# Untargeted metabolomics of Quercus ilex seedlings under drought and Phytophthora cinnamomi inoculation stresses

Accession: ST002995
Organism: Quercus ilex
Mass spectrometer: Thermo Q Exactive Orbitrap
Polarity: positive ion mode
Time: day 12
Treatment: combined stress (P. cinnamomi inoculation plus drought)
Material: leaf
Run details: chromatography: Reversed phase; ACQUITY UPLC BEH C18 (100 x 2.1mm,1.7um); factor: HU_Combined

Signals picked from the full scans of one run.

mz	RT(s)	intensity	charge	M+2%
327.1585	439	4.0e6	1	-
345.1690	439	3.0e6	1	-
315.1796	440	1.7e6	-	-
196.0026	440	5.3e6	-	-
223.1299	440	3.4e6	1	-
644.9505	440	1.7e6	2	-
357.2607	441	1.4e6	1	-
494.2587	441	3.9e6	1	-
537.2661	441	1.6e6	1	-
129.0543	442	2.5e6	-	-
125.0387	442	1.8e6	-	-
237.1093	442	1.9e6	1	-
181.1219	443	1.9e6	-	-
193.1196	444	6.0e6	1	-
637.1541	444	2.8e6	1	8
277.1770	444	2.1e6	1	-
343.2837	444	1.8e6	1	-
255.0899	444	1.5e6	-	-
249.1093	444	4.3e6	1	-
457.2035	444	3.7e6	1	-
659.1360	444	2.7e6	1	11
339.1773	444	1.7e6	1	-
637.1879	444	1.6e6	1	-
317.1954	444	1.4e6	1	-
615.2063	444	1.4e6	1	-
223.1688	445	1.8e6	1	-
193.1584	445	3.7e6	1	-
211.1689	445	3.2e6	1	-
175.1478	445	1.8e6	1	-
251.1614	445	1.2e7	1	-
213.1456	445	4.1e6	1	-
279.1926	445	2.5e6	1	-
443.2244	445	2.3e6	1	-
246.2059	445	1.4e6	-	-
231.1351	446	4.3e6	1	-
225.1481	446	2.1e6	1	-
291.1198	446	2.4e6	1	-
177.1634	447	2.1e6	1	-
701.4926	448	3.2e6	2	-
238.1773	448	1.4e6	-	-
471.2193	448	1.4e7	1	4
485.2350	448	3.3e6	1	-
249.1092	448	1.6e6	1	30
353.1565	449	1.3e7	1	2
466.2639	449	4.1e6	1	-
485.1989	449	1.5e6	1	-
482.2587	449	3.2e6	1	-
507.2195	449	1.4e6	1	-
231.0988	450	3.2e6	1	-
547.2142	450	2.2e6	1	-
252.0932	450	1.9e6	2	-
501.2300	450	1.5e6	1	-
541.2246	451	2.4e6	1	-
301.2732	451	2.1e6	1	-
341.2657	451	4.5e6	1	-
188.2005	452	3.9e6	1	-
527.2454	452	2.7e6	1	-
325.1616	452	1.8e6	1	-
268.1538	453	3.7e6	1	-
467.1668	453	1.8e6	1	-
163.0386	453	7.6e6	1	-
181.0491	453	6.8e6	1	-
609.2870	453	3.0e6	1	7
515.2819	454	1.7e6	1	-
459.2192	454	1.5e6	1	-
279.1927	455	1.2e7	1	-
758.0345	455	3.1e6	2	-
307.2626	455	2.0e6	1	-
235.1689	455	5.1e6	1	-
233.1508	455	6.4e6	1	-
193.1585	455	5.9e6	1	-
267.1950	455	3.7e6	1	-
339.1773	455	3.3e6	1	-
253.1794	455	2.6e6	1	-
239.2001	456	2.7e6	1	-
221.1896	456	3.2e6	1	-
203.1791	457	4.5e6	1	-
147.1166	457	1.5e6	-	-
181.1219	457	1.1e7	1	-
199.1326	457	8.0e6	1	-
213.1482	457	2.4e6	1	-
439.2294	457	1.6e6	1	-
189.0906	457	1.5e6	-	-
369.1690	458	1.0e7	1	3
409.1614	458	8.7e6	1	3
387.1794	458	1.9e6	1	-
639.2977	458	1.6e6	1	-
515.2818	459	1.5e6	1	-
491.2242	459	2.3e6	1	-
211.1689	459	1.4e6	-	-
263.1628	459	2.7e6	1	-
195.1740	460	4.0e6	1	-
177.1634	460	3.6e6	1	-
341.2657	460	2.6e6	-	-
186.2212	460	2.3e6	1	-
213.1845	460	2.3e6	1	-
443.2243	460	2.2e6	1	-
814.5765	460	2.1e6	2	-
545.3285	460	1.9e6	1	-
183.1376	461	2.1e6	1	-
